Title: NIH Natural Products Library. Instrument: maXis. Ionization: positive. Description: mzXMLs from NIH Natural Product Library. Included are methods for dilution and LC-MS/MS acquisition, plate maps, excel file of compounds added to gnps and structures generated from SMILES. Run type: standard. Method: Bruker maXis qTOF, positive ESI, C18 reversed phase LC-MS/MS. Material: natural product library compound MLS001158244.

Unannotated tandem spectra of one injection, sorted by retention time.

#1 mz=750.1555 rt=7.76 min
strong (>30%): 709.378 710.378 711.372
medium (5-30%): 712.384 695.346 693.342 694.351 653.321 696.355 713.380 331.147
weak (<5%): 387.204 487.187 471.141 691.430 333.079 632.433 747.487 275.079 252.080 710.743 522.235

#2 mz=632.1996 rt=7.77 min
strong (>30%): 251.089 572.390 575.349 308.150 573.393 309.157 630.390 325.164 205.085 460.268 189.093 177.087 520.291 261.147 161.056 159.079 217.114 272.131 220.135 516.325
medium (5-30%): 291.144 209.080

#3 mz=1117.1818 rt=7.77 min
strong (>30%): 471.104 473.102 172.115
medium (5-30%): 537.395 472.106 116.052 538.393 474.099 173.118 268.020 128.143 286.036
weak (<5%): 475.098 288.034 270.020 117.050 174.110 591.370

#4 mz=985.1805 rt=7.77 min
strong (>30%): 471.104 172.115 473.101
medium (5-30%): 472.109 474.104 128.142 286.032 116.052 475.104 288.031 173.119
weak (<5%): 270.024 356.060 363.160 395.164 462.795 260.011 473.542 318.730 472.790 566.133 267.989

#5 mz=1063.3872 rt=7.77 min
strong (>30%): 549.338 550.341 551.349
medium (5-30%): 225.075 552.352 546.369 489.317 553.370 377.194 490.316 281.138 544.369 537.394
weak (<5%): 207.066 554.380 185.080 547.382 549.048 552.401 491.328 264.122 538.393

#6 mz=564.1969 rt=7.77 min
strong (>30%): 258.135 504.359 240.122 392.237 482.379 212.127 483.385
medium (5-30%): 561.393 505.367 370.256 393.247 371.251 391.205 562.399 452.267 156.064 139.037 235.138 169.089 156.097 182.819 239.058

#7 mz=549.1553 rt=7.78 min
strong (>30%): 225.075 167.069 489.316 185.080 207.062 161.059 491.331 139.075 377.192 179.069
medium (5-30%): 437.212 379.203 546.374 189.054 183.063 490.320 433.251 281.137 133.065 151.075 267.084 226.081

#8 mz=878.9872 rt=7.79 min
strong (>30%): 471.102 172.115 473.100
medium (5-30%): 472.107 116.053 474.103 286.033 475.096 268.024 128.141 173.119
weak (<5%): 174.108 537.395 288.032 170.098 395.164 117.054 158.964 270.021

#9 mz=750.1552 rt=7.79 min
strong (>30%): 709.377 710.382 711.380
medium (5-30%): 712.380 693.347 694.351 653.322 713.377 487.187 695.340 696.347 631.435
weak (<5%): 447.155 251.083 709.204 655.311 505.189 315.050 691.436 538.386 637.281 521.225

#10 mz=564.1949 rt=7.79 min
strong (>30%): 258.131 504.362 392.234 483.385 166.124 370.259 482.380 259.134 505.365 212.127 241.117 348.243
medium (5-30%): 371.263 322.204 350.193 240.122 280.112 452.248 153.141 261.218 125.074 421.302

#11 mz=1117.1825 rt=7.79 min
strong (>30%): 471.102 473.102 172.115 537.391 472.108
medium (5-30%): 474.101 116.053 286.034 538.394 173.118 475.102 268.029 288.034
weak (<5%): 539.380 128.147 117.052 174.113 472.046 270.021 472.154 471.240 470.967

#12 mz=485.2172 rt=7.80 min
strong (>30%): 326.962 123.116 180.196 186.092 160.958 179.070 320.103 483.421 384.850 261.148 177.089 450.161 482.354 343.169 408.404 357.248 95.088 483.316 281.770 470.149 405.862 293.169

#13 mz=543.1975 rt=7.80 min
strong (>30%): 540.391 434.254 156.066 180.946 167.070 258.130 183.064 161.060
medium (5-30%): 539.394 490.316 432.230 541.397 331.231 207.063 225.080 370.255 409.084 136.070 147.882 162.924 168.139 362.238

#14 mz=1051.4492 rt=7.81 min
strong (>30%): 537.394 538.396
medium (5-30%): 539.395
weak (<5%): 540.394

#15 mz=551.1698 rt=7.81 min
strong (>30%): 549.334 207.062 491.332 489.315 179.069 225.073 139.072 185.080 437.210 167.070
medium (5-30%): 183.065 281.133 492.335 377.195 439.223 161.060 133.061 107.081 189.051 121.064 168.070 490.313

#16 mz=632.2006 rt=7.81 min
strong (>30%): 572.385 293.167 266.136 251.090 262.140 216.132 573.393 233.083
medium (5-30%): 234.146 306.132 520.283 223.097 174.128 575.360 205.085 570.372 308.146 516.327 251.131 405.161 576.395 630.401

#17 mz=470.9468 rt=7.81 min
strong (>30%): 172.115 116.053
medium (5-30%): 137.137 268.011 286.026 111.890 163.081 209.079 171.889 137.056 185.078 288.020 175.074 128.137 287.030 173.119 469.334 152.010 220.060 387.220 440.095 237.190

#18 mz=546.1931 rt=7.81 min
strong (>30%): 225.076 543.426 544.361 183.063 432.236 434.250 543.385 377.187 544.431 437.216 489.310 161.061 433.242
medium (5-30%): 207.063 493.285 325.090 281.136 378.191 179.069 435.252 438.223 133.066

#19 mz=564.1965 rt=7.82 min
strong (>30%): 258.128 504.364 166.122 370.262 482.378 392.241 156.065 197.080 483.381 562.395 240.121 561.402 562.360 213.139 528.327 194.090 241.133 262.178 179.079 487.380 393.244 348.261

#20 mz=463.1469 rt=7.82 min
strong (>30%): 351.177
medium (5-30%): 157.052 165.051 295.116 255.852 171.068 183.061 186.913 346.410 352.174 139.032 351.295 418.192 457.108 177.086 277.102 353.195 250.131 460.352 172.119 174.030 265.018

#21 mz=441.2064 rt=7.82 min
strong (>30%): 181.049 182.052 109.065 125.058 135.040
medium (5-30%): 437.952 154.059 180.977 261.122 358.151 153.057 193.096 207.144 438.224 438.511 106.888 439.351 147.116 155.059 141.050 424.327 107.050

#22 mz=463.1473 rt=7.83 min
strong (>30%): 351.177
medium (5-30%): 277.107 141.051 407.238 342.680 159.072 352.178 400.914 239.048 308.243 167.042 149.020 122.840 391.978 182.048 231.787 351.315 241.074 350.162 460.327 281.226 112.086

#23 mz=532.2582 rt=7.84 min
strong (>30%): 143.017 529.410
medium (5-30%): 133.044 104.995 135.071 147.085 185.082 194.993 463.293 142.955 99.119 145.014 530.398 468.658 261.988 216.989 223.091 365.317 163.076 190.868 323.216 115.018

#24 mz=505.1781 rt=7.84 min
strong (>30%): 393.225 281.095 503.335 503.388 427.331
medium (5-30%): 455.451 486.889 167.995 254.250 249.974 336.916 337.259 394.230 437.232 366.234 311.291 182.988 123.077 502.332 200.132 439.232 331.045

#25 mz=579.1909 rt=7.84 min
strong (>30%): 577.373 240.958 409.142 467.255 577.363 242.957 577.646 468.244 215.815 178.129 335.114
medium (5-30%): 248.159 412.174 411.144 241.974 441.287 446.256 199.091 439.287 152.954 464.153 185.130

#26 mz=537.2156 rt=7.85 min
strong (>30%): 369.206 370.212 360.178
medium (5-30%): 119.839 428.113 462.250 143.012 151.085 254.263 295.279 306.175 248.053 249.060 407.211 282.690 474.935 522.980 232.059 344.824 210.045 291.928 165.095

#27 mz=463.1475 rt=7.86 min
strong (>30%): 353.191 351.177
medium (5-30%): 180.951 311.249 352.172 161.074 294.182 239.042 303.115 351.213 147.078 121.067 141.054 460.327 198.023 354.194 113.053 405.303 407.249 461.353 140.963 142.055

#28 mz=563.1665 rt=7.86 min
strong (>30%): 503.340 504.344 169.083 391.210 197.082 392.220 517.352 179.067 269.323 331.205 349.195 560.373 219.066 288.134 560.309 178.935 153.053
medium (5-30%): 225.222 296.337 451.286 561.390 151.078

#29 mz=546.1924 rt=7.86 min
strong (>30%): 434.255 489.312 220.977 183.066 162.931 437.202 137.060 544.433 209.013 543.418 377.195 172.799 207.059 544.354 303.163 109.882 377.221 207.156 238.089 262.034 149.059 216.986

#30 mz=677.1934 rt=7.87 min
strong (>30%): 617.395 675.464 548.396 279.088 538.394 505.275 393.143 674.451 537.395 562.343 506.278 565.289 633.411 206.091 618.415 242.160 539.385 265.149 566.280
medium (5-30%): 235.092 280.070 353.182

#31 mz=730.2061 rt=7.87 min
strong (>30%): 728.495 300.161 254.155 346.166 670.425 672.443 260.165
medium (5-30%): 610.405 671.429 318.174 319.168 558.306 279.088 282.145 258.150 328.147 498.276 273.150 612.408 243.139 727.478 501.314

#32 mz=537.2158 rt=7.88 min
strong (>30%): 369.204 370.214 240.167 127.043 472.539 512.343 534.761 127.144 534.363 347.917 107.049 181.127 285.865 525.071 238.768 248.049 305.274 339.808 478.196 400.886
medium (5-30%): 296.347 299.783

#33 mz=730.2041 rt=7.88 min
strong (>30%): 728.493 346.163 254.153 670.423 306.167 300.156 260.162
medium (5-30%): 498.281 318.171 282.149 672.439 364.174 272.163 301.157 288.155 671.429 307.168 233.159 274.146 310.139 227.142 486.282

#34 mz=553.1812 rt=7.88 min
strong (>30%): 550.626 165.052 377.187 347.141 127.112 165.989 376.216 491.330 151.075 298.355 316.159 205.122 123.125 150.066 204.130 551.398 165.077 206.063 232.882 238.071 265.063 351.187

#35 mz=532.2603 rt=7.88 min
strong (>30%): 143.016 144.018
medium (5-30%): 307.734 270.975 400.165 485.906 316.878 381.800 462.243 140.156 211.061 529.395 108.019 199.066 203.134 339.339 217.163 106.911 221.181 161.024 342.267 195.029

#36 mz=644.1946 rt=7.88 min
strong (>30%): 347.176 291.113 235.052 147.115 441.286 584.390
medium (5-30%): 320.143 302.136 472.267 234.147 148.120 586.404 423.206 534.306 223.094 228.133 385.228 292.112 537.399 119.088 133.097 348.182

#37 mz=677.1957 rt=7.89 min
strong (>30%): 505.275 675.460 674.454 537.394 279.084 565.289 617.402 618.405 506.291 538.391 589.423 233.081 393.136 562.325
medium (5-30%): 123.083 297.096 603.352 235.100 403.149 205.087 347.156 262.066

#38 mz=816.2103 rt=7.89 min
strong (>30%): 326.173 636.421 308.169 756.470 344.184 304.190 276.155 524.305 644.337 757.485 282.188 372.176 391.190 332.192 387.217 537.388 696.440 280.168 328.182 700.404 203.108 145.065

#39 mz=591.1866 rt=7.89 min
strong (>30%): 479.263 282.282 366.154 588.947 589.390 589.437 221.113 380.447 417.232 480.246 131.017 322.158 535.350 139.180 191.072 351.169 367.149 311.302 276.153 286.131 478.259 480.274

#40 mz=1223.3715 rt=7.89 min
strong (>30%): 577.331 579.329 578.334
medium (5-30%): 409.145 709.376 711.378 710.386 580.332 411.139 240.959 410.148 537.391 242.958
weak (<5%): 538.395 712.388 576.671 709.449 477.519 241.961 370.199 244.948 569.737

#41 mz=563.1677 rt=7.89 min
strong (>30%): 153.090 505.350 561.394 292.175 451.226 151.073 371.226 503.335 207.144 560.389 189.129 388.271 110.060 199.096 239.092 221.092 147.086 183.075 256.128 240.102 504.323 165.088

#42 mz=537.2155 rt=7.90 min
strong (>30%): 369.205 181.123
medium (5-30%): 443.120 107.086 149.194 291.308 340.965 535.315 484.415 207.055 328.721 371.201 468.089 525.071 404.484 283.822 229.194 452.859 323.817 376.324 133.027 144.023

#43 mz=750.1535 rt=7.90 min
strong (>30%): 709.376 711.375 710.381
medium (5-30%): 712.381 693.346 694.349 695.343 387.204 489.179
weak (<5%): 487.178 653.318 637.284 656.319 441.292 686.489 696.353 351.079

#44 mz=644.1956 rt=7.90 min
strong (>30%): 291.113 234.148 584.385 347.177 586.402 147.117 280.154 441.289 235.051 302.134 320.148 207.139 474.276
medium (5-30%): 472.265 534.306 362.153 274.142 587.401 256.133 642.424 188.141 348.176

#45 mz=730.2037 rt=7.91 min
strong (>30%): 728.494 670.422 306.167 254.153 346.162 300.159 282.148
medium (5-30%): 260.159 610.411 672.441 498.274 347.168 671.435 728.010 364.170 554.339 227.143 558.297 288.155 273.146 614.360 318.166

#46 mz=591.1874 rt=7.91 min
strong (>30%): 479.259 515.385 305.086
medium (5-30%): 589.526 535.336 589.430 479.343 163.076 313.190 435.324 174.151 533.362 151.155 477.282 478.267 146.971 181.079 261.074 262.149 366.150 547.404 560.289

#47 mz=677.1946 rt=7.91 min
strong (>30%): 505.271 618.400 617.396 565.298 233.079 159.082 675.455 393.146 613.375 642.937 251.083 279.087 538.404 161.093 171.076 361.233 506.284 537.393 205.095 278.207 298.093 154.160

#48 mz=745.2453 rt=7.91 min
strong (>30%): 709.376 685.471
medium (5-30%): 693.348 277.152 551.365 664.496 663.495 379.223 686.474 295.160 357.205 249.153 359.164 573.344 439.245 742.501 231.148 487.189 390.281 634.347 331.154 296.162

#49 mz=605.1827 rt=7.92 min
strong (>30%): 537.395
medium (5-30%): 603.384 538.393 215.103 233.111 603.457 539.390 280.106 223.148 394.223 159.145 503.334 537.208 540.377 310.319 169.103 492.297 530.118 137.061 153.048 173.084 425.969

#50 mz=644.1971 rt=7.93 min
strong (>30%): 584.390 147.116 291.112 642.420 347.174 234.149 441.289 534.300 586.406 320.147 585.393 235.051 474.277 280.150 362.157 207.135 472.266 246.146 274.140 302.138 532.282
medium (5-30%): 228.138

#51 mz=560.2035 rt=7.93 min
strong (>30%): 197.080 179.070 448.266 151.075 558.376
medium (5-30%): 451.229 503.330 133.063 391.208 181.122 105.070 236.126 177.086 449.269 180.072 504.333 446.247 198.086 276.120 336.143 447.254 500.370

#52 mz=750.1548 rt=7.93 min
strong (>30%): 709.378 711.379 710.381
medium (5-30%): 693.348 712.378 694.354 695.347 653.320
weak (<5%): 713.388 331.147 387.211 696.348 631.427 487.189 489.172 521.221 654.318 632.431 449.149

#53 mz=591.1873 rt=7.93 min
strong (>30%): 479.260 480.250 461.248
medium (5-30%): 177.080 349.133 535.320 414.497 517.339 405.195 589.431 151.068 292.144 159.975 225.004 462.221 487.329 565.522 310.312 173.060 191.177 266.040 367.126

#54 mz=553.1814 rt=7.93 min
strong (>30%): 181.124 236.129 550.619 163.111 174.135 184.989 329.115 551.637 179.063 249.145 259.219 306.704 551.362 138.064 474.389 237.129 120.083 177.119 183.056 208.133 377.224 139.072

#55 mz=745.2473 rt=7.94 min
strong (>30%): 709.377 685.473 686.477
medium (5-30%): 693.345 529.357 663.487 379.228 538.402 491.338 687.483 537.389 260.131 380.222 625.455 277.158 573.337 295.157 251.088 469.331 249.155 148.074 714.308

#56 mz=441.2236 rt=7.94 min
strong (>30%): 287.232 131.083 147.111 177.163 135.077 303.236 423.351 229.170 105.073 189.162 325.248 177.121 301.249 121.095 281.230 181.050 191.105 304.238 95.087 107.083 288.239 141.079

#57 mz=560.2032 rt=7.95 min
strong (>30%): 558.375 197.081 446.248 179.070 448.263
medium (5-30%): 151.076 451.228 391.204 503.330 236.128 336.138 133.065 181.120 449.262 216.107 447.253 208.134 239.091 105.066 182.124 372.180 161.058

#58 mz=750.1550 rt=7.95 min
strong (>30%): 709.380 711.380 710.383
medium (5-30%): 712.382 693.349 695.347 694.352
weak (<5%): 713.380 653.318 696.349 487.180 631.431 523.222

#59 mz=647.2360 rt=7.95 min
strong (>30%): 347.176 644.410 291.113 223.095 441.288 147.117 645.418 235.052 234.147 280.154
medium (5-30%): 586.410 205.086 532.282 585.394 584.382 472.263 385.233 442.298 535.324 189.165 216.137 161.093

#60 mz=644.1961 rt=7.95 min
strong (>30%): 291.114 147.116 642.422 584.388 347.176 441.288 234.145 235.050 472.262 586.402 477.314
medium (5-30%): 292.114 278.140 474.280 532.287 256.131 223.098 587.414 201.127 360.141 478.325 207.139
